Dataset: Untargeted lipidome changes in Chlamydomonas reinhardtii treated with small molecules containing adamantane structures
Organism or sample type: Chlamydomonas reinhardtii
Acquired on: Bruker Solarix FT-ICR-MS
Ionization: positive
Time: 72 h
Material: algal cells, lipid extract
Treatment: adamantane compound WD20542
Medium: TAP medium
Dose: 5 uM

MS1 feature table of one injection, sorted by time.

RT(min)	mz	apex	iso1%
19.98	645.536	2.5e6	-
19.98	966.552	2.1e6	49
19.98	646.003	2.0e6	-
20.01	645.047	2.1e6	-
20.01	645.978	2.1e6	-
20.02	740.488	2.5e6	62
20.05	740.452	2.3e6	45
20.07	740.479	3.0e6	-
20.07	966.561	2.1e6	-
20.07	645.064	1.9e6	-
20.10	1944.670	2.8e6	-
20.11	628.444	3.8e6	-
20.12	645.485	2.1e6	-
20.12	628.463	1.9e6	-
20.13	778.496	7.3e6	35
20.13	778.410	3.2e6	46
20.13	628.423	2.8e6	-
20.13	389.241	2.0e6	-
20.14	1932.088	5.4e6	-
20.14	1927.924	4.3e6	-
20.15	628.389	2.1e6	42
20.15	629.448	2.0e6	-
20.17	966.542	2.3e6	-
20.17	779.521	2.2e6	-
20.18	778.463	3.2e6	55
20.19	1932.097	5.1e6	-
20.19	1944.686	2.7e6	-
20.20	552.402	3.3e6	23
20.21	645.567	2.5e6	-
20.21	645.100	2.0e6	-
20.23	551.398	5.1e6	-
20.24	551.356	2.9e6	52
20.25	569.407	2.4e6	-
20.26	569.392	2.0e6	58
20.32	1936.273	5.6e6	-
20.32	782.529	3.9e6	-
20.35	645.711	2.1e6	-
20.39	1927.939	4.0e6	-
20.39	1923.796	2.8e6	-
20.39	645.600	2.5e6	-
20.41	782.529	3.4e6	-
20.42	782.493	2.4e6	-
20.46	1944.650	2.8e6	-
20.48	780.477	3.1e6	41
20.52	646.071	2.1e6	-
20.53	787.448	5.8e6	-
20.54	1927.879	4.1e6	-
20.56	1944.623	2.9e6	-
20.58	1940.408	4.5e6	-
20.59	784.546	6.7e6	-
20.59	1936.228	5.8e6	-
20.61	760.421	3.6e6	-
20.61	760.369	2.5e6	53
20.62	1932.038	5.1e6	-
20.62	760.452	3.8e6	56
20.62	783.539	2.5e6	-
20.62	782.442	2.2e6	47
20.63	782.508	4.2e6	-
20.63	760.476	2.8e6	-
20.63	782.549	2.0e6	-
20.64	787.460	4.5e6	28
20.64	391.258	2.3e6	-
20.65	786.558	4.9e6	-
20.65	1927.907	4.2e6	-
20.66	462.263	2.2e6	48
20.67	462.238	5.9e6	50
20.69	1932.065	5.1e6	-
20.69	946.516	2.4e6	-
20.71	784.563	3.9e6	48
20.74	782.531	7.9e6	-
20.74	1944.626	2.8e6	-
20.75	1936.240	5.7e6	-
20.75	1923.771	2.8e6	-
20.76	1940.427	4.6e6	-
20.76	645.648	2.9e6	-
20.77	679.459	5.0e6	28
20.77	948.531	2.1e6	-
20.80	339.222	3.9e6	-
20.81	784.455	2.5e6	56
20.83	786.562	4.7e6	-
20.84	782.531	5.3e6	-
20.85	785.551	2.5e6	-
20.86	1923.741	3.0e6	-
20.89	787.565	3.8e6	-
20.91	1923.758	2.7e6	-
20.91	704.468	2.3e6	-
20.91	645.223	1.9e6	-
20.93	645.691	2.6e6	-
20.93	786.577	2.3e6	63
20.93	392.264	1.9e6	-
20.96	784.507	2.2e6	53
20.96	705.494	1.9e6	-
20.97	463.273	7.2e6	-
20.97	767.405	4.3e6	60
20.97	767.428	4.2e6	-
20.97	767.378	2.4e6	-
20.97	704.456	2.3e6	-
20.97	382.246	1.9e6	-
20.99	190.622	4.1e6	-
20.99	254.182	2.4e6	-
21.00	254.166	4.7e6	-
21.00	704.490	3.8e6	-
21.00	767.338	2.9e6	-
21.01	463.284	6.7e6	55
21.01	1835.007	4.7e6	102
21.01	308.857	2.8e6	51
21.02	926.327	8.4e6	59
21.02	1511.775	7.7e6	91
21.02	1940.381	4.5e6	-
21.02	463.326	3.3e6	47
21.02	308.842	2.8e6	55
21.02	764.299	2.0e6	-
21.03	1670.435	8.7e6	101
21.03	583.359	3.0e6	44
21.03	2044.167	2.3e6	72
21.04	762.274	5.3e6	-
21.04	583.392	5.1e6	-
21.04	835.382	3.3e6	96
21.04	1510.710	2.1e6	-
21.04	2043.681	2.1e6	102
21.05	803.396	5.5e6	46
21.05	1932.046	5.1e6	-
21.05	381.304	2.7e6	-
21.05	764.556	2.4e6	31
21.06	1962.667	2.9e6	-
21.06	152.502	2.9e6	-
21.06	2333.645	2.0e6	-
21.06	308.850	1.9e6	57
21.06	2415.323	1.9e6	189
21.07	804.549	3.3e6	-
21.07	831.425	3.1e6	-
21.07	755.534	2.5e6	46
21.07	2335.366	2.4e6	38
21.08	831.565	7.4e6	-
21.08	381.783	5.9e6	-
21.08	753.546	4.9e6	-
21.08	502.374	2.4e6	86
21.10	401.736	3.9e6	52
21.10	1670.194	2.1e6	-
21.11	152.505	8.5e6	-
21.11	1509.090	8.2e6	-
21.11	152.504	4.7e6	-
21.11	763.282	4.2e6	-
21.11	190.882	3.5e6	-
21.11	763.701	2.0e6	95
21.12	804.454	7.7e6	-
21.12	645.229	1.9e6	-
21.12	765.413	1.9e6	-
21.13	754.486	7.6e6	-
21.13	502.303	7.2e6	78
21.13	803.338	3.9e6	49
21.13	1511.615	3.4e6	-
21.13	765.340	2.8e6	-
21.13	376.734	2.7e6	31
21.13	831.362	2.5e6	-
21.13	766.446	2.1e6	-
21.14	1511.970	5.1e6	-
21.14	152.507	5.1e6	-
21.14	376.722	5.1e6	31
21.14	376.972	3.9e6	-
21.14	762.712	3.9e6	-
21.14	254.512	3.7e6	-
21.14	254.519	3.5e6	-
21.14	803.420	2.6e6	-
21.14	190.647	2.4e6	-
21.14	376.985	2.2e6	-
21.15	502.256	5.9e6	77
21.15	763.251	5.1e6	-
21.15	502.282	3.9e6	91
21.15	830.448	3.8e6	48
21.15	762.732	3.7e6	-
21.15	755.098	2.9e6	-
21.15	754.990	2.9e6	-
21.15	762.797	2.5e6	-
21.15	755.507	2.4e6	-
21.15	755.476	2.3e6	-
21.15	254.525	1.9e6	-
21.16	190.644	5.8e6	-
21.16	830.359	4.8e6	-
21.16	152.510	4.0e6	-
21.16	754.046	4.0e6	-
21.16	1505.976	3.8e6	-
21.16	152.513	3.3e6	-
21.16	832.538	3.3e6	-
21.16	502.385	2.7e6	59
21.16	762.051	2.0e6	-
21.16	762.833	2.0e6	-
21.17	190.873	8.4e6	-
21.17	764.412	7.9e6	-
21.17	254.487	5.9e6	25
21.17	502.325	5.0e6	69
21.17	502.358	4.2e6	69
21.17	762.141	4.0e6	-
21.17	762.111	2.9e6	-
21.17	1923.690	2.8e6	-
21.17	152.702	2.0e6	-
21.17	502.729	1.9e6	-
21.18	190.876	8.5e6	-
21.18	502.424	7.7e6	98
21.18	415.252	5.3e6	47
